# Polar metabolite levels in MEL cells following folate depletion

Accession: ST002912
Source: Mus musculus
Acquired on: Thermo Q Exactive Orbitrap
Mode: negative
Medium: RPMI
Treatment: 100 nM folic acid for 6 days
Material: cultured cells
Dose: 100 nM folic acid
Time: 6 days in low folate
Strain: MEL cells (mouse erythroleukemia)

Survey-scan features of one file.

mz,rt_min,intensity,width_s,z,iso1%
443.106,9.99,2.7e5,14,-,-
184.002,9.99,2.6e5,9,-,-
72.993,9.99,1.8e5,9,-,-
510.159,10.01,3.9e4,14,-,-
290.035,10.03,4.1e5,14,-,-
134.048,10.03,3.9e5,32,-,-
491.129,10.03,3.2e5,9,-,-
350.050,10.03,2.6e5,25,-,-
365.038,10.03,2.2e5,23,-,-
114.020,10.07,4.5e5,14,-,-
315.097,10.07,4.4e5,11,-,-
174.947,10.07,4.1e5,7,-,-
172.011,10.07,3.1e5,11,-,-
287.050,10.07,2.9e5,9,-,-
171.007,10.07,2.8e5,14,-,-
279.092,10.07,2.3e5,11,-,-
133.028,10.07,2.0e5,11,-,-
330.034,10.07,1.6e5,11,-,-
624.027,10.07,1.1e5,11,-,-
105.936,10.07,9.4e4,9,-,-
215.005,10.11,2.8e5,21,-,-
437.021,10.11,2.8e5,18,-,-
125.900,10.11,1.9e5,14,-,-
114.056,10.11,1.9e5,76,-,-
466.004,10.14,4.1e5,16,-,-
392.053,10.14,3.7e5,34,-,-
447.993,10.14,3.2e5,16,-,-
96.978,10.14,2.8e5,27,-,-
116.036,10.14,1.5e5,118,-,-
212.076,10.14,1.4e5,407,-,-
130.015,10.14,1.4e5,41,-,-
123.902,10.18,4.3e5,73,-,-
300.050,10.18,3.3e5,21,-,-
211.002,10.18,2.3e5,27,-,-
130.051,10.18,1.7e5,62,-,-
103.999,10.18,1.6e5,118,-,-
247.049,10.18,1.2e5,11,-,-
202.004,10.18,1.1e5,11,-,-
356.977,10.18,1.0e5,16,-,-
506.092,10.18,5.1e4,7,-,-
